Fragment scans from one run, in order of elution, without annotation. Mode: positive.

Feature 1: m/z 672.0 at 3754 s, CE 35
WEAK (≤ 15 %): 621.1 | MEDIUM (15–50 %): 563.3, 657.1, 644.7, 297.3, 573.4, 538.1, 399.3, 342.2, 200.2, 638.4, 613.2, 420.4, 469.6, 655.5 | STRONG (> 50 %): 653.4, 509.1, 654.1

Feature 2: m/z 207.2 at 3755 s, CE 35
WEAK (≤ 15 %): 179.1, 161.0, 137.0, 165.9, 164.9, 149.0 | MEDIUM (15–50 %): 145.0, 88.9, 189.1 | STRONG (> 50 %): 151.0, 132.9

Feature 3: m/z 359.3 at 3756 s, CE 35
WEAK (≤ 15 %): 323.2, 271.2, 330.6, 297.2, 211.1, 313.3, 342.7, 265.3, 227.1, 284.8 | STRONG (> 50 %): 341.2

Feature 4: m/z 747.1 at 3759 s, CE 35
MEDIUM (15–50 %): 585.4, 356.0, 640.3, 737.3, 702.2, 563.2, 644.2, 723.2, 710.2, 729.7, 566.5, 701.3, 657.1, 438.1, 687.9, 401.5 | STRONG (> 50 %): 584.5, 728.5

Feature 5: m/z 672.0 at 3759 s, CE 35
WEAK (≤ 15 %): 598.2, 227.0, 613.5, 343.3, 308.6 | MEDIUM (15–50 %): 541.4, 513.6, 534.4, 643.8, 473.2, 409.1, 403.1, 654.2, 421.2, 625.5, 383.7, 365.3 | STRONG (> 50 %): 653.0

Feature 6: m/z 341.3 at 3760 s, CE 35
WEAK (≤ 15 %): 305.3, 295.0, 135.0, 247.3, 121.0, 209.2 | STRONG (> 50 %): 323.3

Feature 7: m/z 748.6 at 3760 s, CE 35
WEAK (≤ 15 %): 741.1, 307.9, 716.2, 586.2, 658.4, 714.5, 568.0, 240.2, 495.4 | MEDIUM (15–50 %): 733.7, 288.9, 669.8, 726.4, 704.5, 479.5, 689.5, 730.9 | STRONG (> 50 %): 730.0

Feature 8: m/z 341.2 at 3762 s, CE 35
WEAK (≤ 15 %): 307.2 | STRONG (> 50 %): 325.2

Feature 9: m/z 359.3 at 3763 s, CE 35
WEAK (≤ 15 %): 342.1, 323.2, 296.1, 271.0, 197.1, 285.2, 247.2, 313.2, 332.4 | STRONG (> 50 %): 341.2

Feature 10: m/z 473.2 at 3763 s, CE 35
WEAK (≤ 15 %): 385.2, 399.5, 413.4, 341.2, 446.5, 333.2, 381.1, 312.3, 387.4, 463.5, 266.8, 465.0, 311.2, 416.4, 253.3 | MEDIUM (15–50 %): 225.2, 325.2 | STRONG (> 50 %): 455.1

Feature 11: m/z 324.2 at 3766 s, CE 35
WEAK (≤ 15 %): 212.0 | STRONG (> 50 %): 268.1

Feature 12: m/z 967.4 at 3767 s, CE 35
WEAK (≤ 15 %): 551.4 | MEDIUM (15–50 %): 737.0, 829.4, 838.5 | STRONG (> 50 %): 880.6, 603.5, 948.6

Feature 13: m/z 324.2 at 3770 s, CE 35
STRONG (> 50 %): 268.2

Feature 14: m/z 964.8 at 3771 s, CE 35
MEDIUM (15–50 %): 737.4, 918.2, 463.1, 914.0 | STRONG (> 50 %): 947.0, 879.6, 873.9

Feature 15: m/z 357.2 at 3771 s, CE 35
WEAK (≤ 15 %): 321.2, 315.7, 245.2, 283.1 | STRONG (> 50 %): 339.2

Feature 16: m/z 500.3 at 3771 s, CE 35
WEAK (≤ 15 %): 490.6, 209.0, 436.4, 426.4, 356.5, 496.1, 464.1, 402.4, 468.6, 342.0, 457.2, 458.9 | MEDIUM (15–50 %): 365.0, 483.1, 482.4, 307.0, 410.4 | STRONG (> 50 %): 219.0

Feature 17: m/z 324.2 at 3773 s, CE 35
WEAK (≤ 15 %): 212.0 | STRONG (> 50 %): 268.1

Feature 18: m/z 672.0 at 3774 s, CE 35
MEDIUM (15–50 %): 635.3, 644.1, 523.4, 629.2, 579.3, 654.9, 357.3, 540.4, 291.4, 321.3, 585.5 | STRONG (> 50 %): 652.8, 509.4, 568.7, 617.1, 640.2, 407.4, 297.2

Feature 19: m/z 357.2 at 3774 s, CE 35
WEAK (≤ 15 %): 321.3, 213.1 | STRONG (> 50 %): 339.3

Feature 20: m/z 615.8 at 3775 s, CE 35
MEDIUM (15–50 %): 557.6, 397.1, 325.2, 481.7, 341.0, 571.6, 417.2, 443.2, 485.1, 209.2, 604.0, 420.8 | STRONG (> 50 %): 598.4, 597.5, 371.1, 353.4, 579.4, 479.2

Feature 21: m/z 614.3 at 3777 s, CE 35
WEAK (≤ 15 %): 449.3, 452.2, 568.8, 498.5, 284.0, 403.5, 516.0, 369.0, 325.1 | MEDIUM (15–50 %): 445.5, 582.3, 526.5, 597.0, 578.6, 482.3, 367.3 | STRONG (> 50 %): 596.1, 323.6

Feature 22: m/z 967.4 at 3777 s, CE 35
STRONG (> 50 %): 948.9, 811.1

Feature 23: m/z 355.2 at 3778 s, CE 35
WEAK (≤ 15 %): 243.2, 319.2, 261.2, 331.5, 239.0 | MEDIUM (15–50 %): 313.8 | STRONG (> 50 %): 337.2

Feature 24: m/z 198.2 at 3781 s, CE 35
MEDIUM (15–50 %): 94.9, 93.0, 111.0, 68.9, 81.0, 180.1, 113.9, 152.0, 128.1, 99.9, 78.9, 66.9, 71.8, 125.0 | STRONG (> 50 %): 83.0, 96.9, 106.9, 121.0

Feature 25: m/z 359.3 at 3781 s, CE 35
WEAK (≤ 15 %): 323.2, 313.1, 251.3, 285.2, 197.1, 317.9, 211.1, 315.0, 246.2, 271.0 | STRONG (> 50 %): 341.2

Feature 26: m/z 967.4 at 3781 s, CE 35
MEDIUM (15–50 %): 805.5, 790.6, 588.4, 755.5, 408.8, 453.2, 949.5 | STRONG (> 50 %): 923.2

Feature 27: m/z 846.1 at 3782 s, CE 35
WEAK (≤ 15 %): 467.4, 343.2, 828.2 | MEDIUM (15–50 %): 628.4, 615.7, 699.5, 521.6, 774.9, 623.4, 810.2 | STRONG (> 50 %): 655.8, 827.3, 661.5, 748.1

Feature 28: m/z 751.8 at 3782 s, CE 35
MEDIUM (15–50 %): 693.3, 484.3, 669.0, 715.3, 559.5, 734.4, 733.8, 653.2, 565.2, 705.5, 265.2, 477.2, 586.2, 236.1, 300.3, 531.2 | STRONG (> 50 %): 711.3, 619.1

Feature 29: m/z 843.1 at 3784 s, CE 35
WEAK (≤ 15 %): 655.5, 821.9, 296.0, 681.5 | MEDIUM (15–50 %): 806.9, 610.7, 746.6, 494.7, 667.4, 312.4, 733.4, 825.1, 377.3 | STRONG (> 50 %): 800.2

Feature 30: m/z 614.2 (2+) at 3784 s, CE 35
MEDIUM (15–50 %): 366.2, 293.2, 555.7, 541.0, 578.5, 567.9, 205.2, 223.9, 466.1, 373.3, 451.2, 340.1, 524.2, 352.4, 568.5, 586.0, 221.2 | STRONG (> 50 %): 596.2

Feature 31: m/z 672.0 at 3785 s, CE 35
WEAK (≤ 15 %): 627.1, 458.2, 397.6, 491.2, 479.4, 644.4, 582.4, 597.6 | MEDIUM (15–50 %): 333.1, 573.0, 651.5, 567.0, 448.3, 451.1, 543.4, 434.0, 523.2 | STRONG (> 50 %): 653.3

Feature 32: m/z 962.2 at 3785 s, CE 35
WEAK (≤ 15 %): 871.9 | MEDIUM (15–50 %): 623.2 | STRONG (> 50 %): 931.8

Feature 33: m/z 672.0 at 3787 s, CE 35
MEDIUM (15–50 %): 449.5, 443.4, 628.4, 523.3, 609.4, 209.3, 626.0, 499.6, 610.4, 636.0, 465.2, 531.3, 397.3, 469.3, 309.3, 544.1 | STRONG (> 50 %): 653.3, 654.3

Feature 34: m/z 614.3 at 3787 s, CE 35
WEAK (≤ 15 %): 453.8, 519.8, 528.3, 540.2 | MEDIUM (15–50 %): 607.9, 452.5, 560.8, 572.8, 517.7, 527.7, 219.0, 357.2, 439.1, 579.1, 204.8 | STRONG (> 50 %): 524.1, 596.0, 226.8

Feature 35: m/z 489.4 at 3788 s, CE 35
MEDIUM (15–50 %): 445.2, 447.6, 241.2, 283.1, 453.2, 443.7, 439.2, 476.7, 472.4, 462.4, 408.3, 469.2, 448.3, 385.3 | STRONG (> 50 %): 471.0, 197.0, 399.1, 415.2

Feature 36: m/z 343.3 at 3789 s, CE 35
WEAK (≤ 15 %): 307.2 | STRONG (> 50 %): 325.2

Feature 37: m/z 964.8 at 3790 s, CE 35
MEDIUM (15–50 %): 604.5, 812.8, 935.6 | STRONG (> 50 %): 887.9, 906.5, 646.4, 965.0

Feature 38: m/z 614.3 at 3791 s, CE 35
MEDIUM (15–50 %): 322.1, 293.1, 560.6, 570.1, 314.3, 341.5, 501.6, 365.5, 582.8, 466.9, 558.9, 575.9, 474.6, 471.0, 442.6 | STRONG (> 50 %): 597.2, 596.1, 573.6

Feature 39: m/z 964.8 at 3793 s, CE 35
MEDIUM (15–50 %): 934.9, 780.1, 444.4, 939.3 | STRONG (> 50 %): 817.0, 734.5, 946.5, 919.1

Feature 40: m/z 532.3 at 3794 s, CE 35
MEDIUM (15–50 %): 326.3, 297.2, 513.6, 478.9, 314.2, 411.3, 419.9, 387.8, 259.2, 445.3, 178.8, 221.2, 215.3, 186.9 | STRONG (> 50 %): 514.7, 330.1, 203.2, 260.4

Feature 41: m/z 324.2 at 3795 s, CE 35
WEAK (≤ 15 %): 212.0 | STRONG (> 50 %): 268.1

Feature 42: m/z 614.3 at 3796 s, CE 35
MEDIUM (15–50 %): 340.0, 351.2, 267.1, 587.7, 581.3, 529.4, 449.2, 249.2, 415.3, 579.1, 181.3, 310.1, 401.1, 597.1, 357.2 | STRONG (> 50 %): 596.2, 570.4, 553.6

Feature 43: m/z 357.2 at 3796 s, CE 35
WEAK (≤ 15 %): 321.2, 245.3, 315.9 | STRONG (> 50 %): 339.2, 225.1

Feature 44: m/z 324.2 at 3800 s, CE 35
STRONG (> 50 %): 268.2

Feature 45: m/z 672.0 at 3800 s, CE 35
MEDIUM (15–50 %): 471.7, 353.3, 583.5, 569.2, 381.0, 635.4, 616.3, 651.3, 478.8, 642.1, 395.5, 372.6, 493.0 | STRONG (> 50 %): 333.2, 654.2, 627.8, 612.2, 606.3

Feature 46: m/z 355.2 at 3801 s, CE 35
WEAK (≤ 15 %): 319.3, 297.0, 243.3 | MEDIUM (15–50 %): 313.8 | STRONG (> 50 %): 337.3

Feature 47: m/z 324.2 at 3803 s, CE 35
WEAK (≤ 15 %): 212.1 | STRONG (> 50 %): 268.1

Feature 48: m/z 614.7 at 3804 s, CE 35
MEDIUM (15–50 %): 511.1, 265.3, 465.3, 514.7, 597.0, 464.0, 415.2, 401.3, 184.8, 351.1, 371.3, 460.0 | STRONG (> 50 %): 596.1, 522.6, 575.5, 505.3, 308.8, 585.2

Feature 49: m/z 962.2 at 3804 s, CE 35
STRONG (> 50 %): 944.6, 585.0

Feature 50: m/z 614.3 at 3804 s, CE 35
MEDIUM (15–50 %): 540.4, 560.2, 599.5, 567.7, 582.6, 534.1, 523.8, 597.4, 579.3, 512.3, 561.0, 554.4, 539.4, 572.5, 193.3 | STRONG (> 50 %): 596.3, 578.2, 614.1

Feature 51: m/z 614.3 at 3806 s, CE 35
MEDIUM (15–50 %): 340.1, 337.0, 555.1, 586.1, 447.9, 506.1, 455.2, 510.5, 387.7, 209.4, 515.3, 543.7 | STRONG (> 50 %): 596.3, 595.5, 597.1, 525.4, 569.3, 538.0

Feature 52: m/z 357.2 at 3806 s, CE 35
WEAK (≤ 15 %): 321.1 | MEDIUM (15–50 %): 225.1 | STRONG (> 50 %): 339.2

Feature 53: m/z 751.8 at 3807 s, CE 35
MEDIUM (15–50 %): 617.3, 568.5, 697.1, 706.6, 591.4, 467.3, 581.6, 299.2, 596.0, 736.7, 685.3, 632.6, 676.3 | STRONG (> 50 %): 427.4, 588.1, 733.2, 655.2, 603.2

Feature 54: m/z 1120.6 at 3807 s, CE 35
WEAK (≤ 15 %): 766.2 | MEDIUM (15–50 %): 858.7, 977.8 | STRONG (> 50 %): 890.1, 778.3, 767.0, 666.9, 990.2

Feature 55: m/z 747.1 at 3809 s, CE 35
MEDIUM (15–50 %): 518.9, 702.6, 692.0, 703.4, 553.2, 567.4, 613.4, 686.6, 631.7, 634.3, 401.7 | STRONG (> 50 %): 728.4, 673.4, 584.6, 676.3, 729.3, 711.2, 609.2

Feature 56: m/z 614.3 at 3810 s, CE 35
MEDIUM (15–50 %): 493.0, 357.1, 597.5, 574.5, 431.5, 220.8, 554.9, 320.1 | STRONG (> 50 %): 570.2, 311.9, 488.1, 596.2, 399.4, 590.5, 426.4, 475.9, 566.4, 567.9

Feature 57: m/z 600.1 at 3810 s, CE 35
WEAK (≤ 15 %): 414.1, 195.1, 438.4, 581.8 | MEDIUM (15–50 %): 432.0, 184.0 | STRONG (> 50 %): 352.1

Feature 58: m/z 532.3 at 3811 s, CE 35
WEAK (≤ 15 %): 259.0, 205.0, 407.4, 451.3, 510.4, 218.7, 254.0, 497.3, 283.2, 340.1 | MEDIUM (15–50 %): 203.1, 461.4, 488.3, 347.1, 464.9, 477.0, 496.4 | STRONG (> 50 %): 514.4

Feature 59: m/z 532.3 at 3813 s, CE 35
WEAK (≤ 15 %): 452.9, 258.6, 406.2, 335.3, 515.5, 398.3, 496.7, 269.4, 472.7, 227.3, 312.4, 368.9 | MEDIUM (15–50 %): 502.7, 420.1, 469.3, 300.4 | STRONG (> 50 %): 514.5, 203.0

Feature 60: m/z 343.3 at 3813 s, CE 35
WEAK (≤ 15 %): 307.3 | STRONG (> 50 %): 325.3

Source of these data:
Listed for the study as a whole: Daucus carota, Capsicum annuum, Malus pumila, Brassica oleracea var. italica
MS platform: LTQ-FT (Thermo Fisher Scientific)
Sample: tissue: fruit; organism: Fragaria x ananassa; isolate: KDRI2022_SE62_KP015
Dataset: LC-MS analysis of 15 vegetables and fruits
